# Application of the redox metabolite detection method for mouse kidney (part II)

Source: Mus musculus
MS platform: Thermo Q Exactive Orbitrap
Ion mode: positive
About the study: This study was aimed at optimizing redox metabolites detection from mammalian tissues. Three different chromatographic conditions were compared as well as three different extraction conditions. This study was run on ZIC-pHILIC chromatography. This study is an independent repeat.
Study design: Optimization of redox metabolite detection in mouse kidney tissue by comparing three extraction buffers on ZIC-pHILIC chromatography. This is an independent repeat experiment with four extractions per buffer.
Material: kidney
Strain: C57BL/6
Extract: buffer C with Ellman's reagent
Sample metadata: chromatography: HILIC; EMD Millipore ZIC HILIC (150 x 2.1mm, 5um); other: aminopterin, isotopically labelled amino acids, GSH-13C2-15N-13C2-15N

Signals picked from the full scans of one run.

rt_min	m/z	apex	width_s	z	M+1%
2.15	482.361	4.4e6	18	1	31
2.15	523.359	4.1e6	16	-	-
2.15	546.356	1.9e6	16	1	27
2.15	454.293	1.9e6	18	1	33
2.17	518.322	1.6e6	19	1	34
2.17	239.089	1.3e6	16	-	-
2.17	163.031	1.1e6	18	-	-
2.17	396.311	8.5e5	16	-	-
2.17	414.131	7.3e5	9	-	-
2.17	508.376	7.0e5	13	-	-
2.20	238.099	1.2e9	13	1	14
2.20	372.311	3.4e6	15	1	25
2.20	220.088	2.9e6	13	-	-
2.20	235.090	1.4e6	15	-	-
2.20	222.086	1.1e6	9	-	-
2.20	370.295	1.1e6	13	-	-
2.20	240.196	8.1e5	13	-	-
2.22	125.015	1.5e7	18	1	11
2.22	239.097	4.9e6	15	-	-
2.22	241.093	1.5e6	16	-	-
2.22	300.289	8.0e5	21	-	-
2.25	74.097	1.5e7	9	-	-
2.25	255.097	4.0e6	21	-	-
2.25	238.003	1.3e6	18	-	-
2.25	115.054	1.0e6	9	-	-
2.25	344.279	9.4e5	13	-	-
2.25	348.065	8.1e5	16	-	-
2.30	179.062	5.8e6	18	1	14
2.32	224.083	2.6e8	12	1	12
2.32	254.094	3.0e7	19	-	-
2.32	207.057	2.4e7	15	1	11
2.32	256.091	9.7e6	21	1	13
2.32	343.295	2.5e6	10	1	25
2.32	400.116	2.2e6	9	-	-
2.32	222.068	8.9e5	13	-	-
2.32	84.509	7.0e5	29	-	-
2.32	416.337	7.0e5	10	-	-
2.34	225.081	8.2e5	10	-	-
2.34	812.671	7.8e5	44	-	-
2.37	135.101	7.2e6	7	1	8
2.37	253.100	5.3e6	10	-	-
2.37	304.248	1.1e6	9	-	-
2.37	785.651	9.3e5	64	-	-
2.39	74.096	1.7e7	23	-	-
2.39	188.074	3.9e6	7	-	-
2.39	251.085	2.3e6	10	1	13
2.39	152.128	1.2e6	9	-	-
2.39	241.179	1.2e6	7	-	-
2.39	344.228	6.8e5	7	-	-
2.42	230.138	3.0e6	7	-	-
2.42	174.112	2.7e6	7	-	-
2.42	316.248	8.5e5	10	-	-
2.42	315.264	8.0e5	9	-	-
2.44	430.126	5.8e6	7	1	23
2.44	619.164	3.9e6	12	1	36
2.44	226.143	2.0e6	6	-	-
2.44	223.052	1.3e6	18	-	-
2.44	302.232	7.2e5	6	-	-
2.47	416.110	2.3e7	7	1	20
2.47	239.066	1.9e7	6	1	10
2.47	192.159	3.3e6	7	-	-
2.47	813.684	2.5e6	73	1	50
2.47	461.168	2.3e6	7	1	15
2.47	172.097	1.9e6	6	-	-
2.47	216.123	1.2e6	6	-	-
2.47	438.093	7.9e5	6	-	-
2.47	731.606	7.8e5	66	-	-
2.47	256.175	7.3e5	4	-	-
2.47	231.170	7.3e5	9	-	-
2.49	288.216	1.7e6	6	-	-
2.49	287.232	9.6e5	6	-	-
2.49	285.063	7.7e5	9	-	-
2.54	295.120	1.0e6	15	-	-
2.54	787.665	7.4e5	66	-	-
2.56	240.078	4.5e7	18	1	13
2.59	237.105	9.2e6	18	1	8
2.59	195.123	9.1e6	13	1	9
2.59	221.102	2.9e6	19	-	-
2.59	242.093	1.0e6	19	1	15
2.59	212.149	8.7e5	15	-	-
2.59	226.099	8.4e5	15	-	-
2.64	221.110	2.9e8	19	1	13
2.64	222.109	1.5e6	19	-	-
2.66	252.078	6.8e5	22	1	20
2.69	167.081	2.1e6	10	1	8
2.71	74.096	1.5e7	32	-	-
2.71	240.060	1.2e6	21	-	-
2.76	239.138	1.1e6	26	1	18
2.79	151.096	7.0e6	6	-	-
2.79	238.063	3.6e6	22	-	-
2.79	194.081	2.4e6	21	-	-
2.83	170.045	5.6e6	7	1	9
2.86	238.094	9.3e5	7	-	-
2.88	151.096	1.3e7	10	1	7
2.88	168.123	5.6e6	13	1	6
2.88	188.055	4.7e6	19	1	8
2.88	251.123	4.6e6	16	1	10
2.91	260.185	2.4e6	19	1	14
2.91	196.154	1.1e6	13	-	-
2.96	316.212	2.7e6	21	1	20
